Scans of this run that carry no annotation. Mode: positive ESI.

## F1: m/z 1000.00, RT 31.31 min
58.065 <1.000>  89.060 <0.674>  62.929 <0.357>  441.355 <0.320>  57.070 <0.268>  133.086 <0.215>  71.086 <0.206>  88.076 <0.173>  64.927 <0.150>  85.101 <0.135>

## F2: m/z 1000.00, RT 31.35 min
58.065 <1.000>  89.060 <0.434>  62.929 <0.284>  441.354 <0.240>  133.086 <0.148>  88.076 <0.147>  57.070 <0.144>  64.927 <0.129>  71.086 <0.125>  70.065 <0.088>

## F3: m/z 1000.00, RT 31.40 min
58.065 <1.000>  89.060 <0.421>  62.929 <0.349>  133.086 <0.209>  57.070 <0.182>  88.076 <0.166>  64.927 <0.159>  71.086 <0.128>  441.354 <0.128>  85.101 <0.096>

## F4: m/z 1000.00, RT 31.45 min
58.065 <1.000>  62.929 <0.353>  89.060 <0.296>  133.086 <0.186>  88.076 <0.163>  64.927 <0.151>  57.070 <0.128>  71.086 <0.113>  177.112 <0.090>  70.065 <0.083>

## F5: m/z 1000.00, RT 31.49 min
58.065 <1.000>  62.929 <0.282>  89.060 <0.194>  133.086 <0.144>  88.076 <0.144>  64.927 <0.126>  70.065 <0.074>  59.073 <0.070>  74.096 <0.069>  57.070 <0.068>

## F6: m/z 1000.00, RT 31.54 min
58.065 <1.000>  62.929 <0.354>  89.060 <0.265>  133.086 <0.195>  88.076 <0.182>  64.927 <0.145>  57.070 <0.110>  71.086 <0.089>  70.065 <0.085>  177.112 <0.082>

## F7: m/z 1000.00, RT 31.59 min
58.065 <1.000>  62.929 <0.325>  89.060 <0.309>  133.086 <0.214>  64.927 <0.145>  88.076 <0.139>  149.023 <0.137>  57.070 <0.121>  71.086 <0.113>  70.065 <0.092>

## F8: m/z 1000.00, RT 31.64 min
58.065 <1.000>  89.060 <0.288>  62.929 <0.279>  133.086 <0.153>  88.076 <0.146>  149.023 <0.118>  64.927 <0.116>  57.070 <0.108>  71.086 <0.090>  59.073 <0.075>

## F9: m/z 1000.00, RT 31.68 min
58.065 <1.000>  89.060 <0.482>  393.297 <0.437>  149.023 <0.324>  62.929 <0.318>  133.086 <0.249>  57.070 <0.235>  71.086 <0.203>  64.927 <0.146>  88.076 <0.127>

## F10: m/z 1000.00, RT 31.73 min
58.065 <1.000>  393.297 <0.693>  89.060 <0.547>  62.929 <0.333>  57.070 <0.238>  71.086 <0.236>  133.086 <0.234>  149.023 <0.188>  397.328 <0.171>  64.927 <0.147>

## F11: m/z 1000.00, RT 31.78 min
58.065 <1.000>  89.060 <0.354>  62.929 <0.278>  133.086 <0.139>  397.328 <0.139>  64.927 <0.122>  88.076 <0.120>  441.354 <0.117>  57.070 <0.115>  485.380 <0.107>

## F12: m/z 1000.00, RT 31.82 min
58.065 <1.000>  89.060 <0.406>  62.929 <0.361>  393.297 <0.295>  133.086 <0.164>  57.070 <0.162>  64.927 <0.151>  88.076 <0.151>  397.328 <0.138>  71.086 <0.137>

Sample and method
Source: Actinokineospora sp. EG49
Instrument: Q Exactive
Sample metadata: method: Q Exactive; strain: EG49
Study: Actinokineospora EG49 elicitation
Tags: Entire dataset
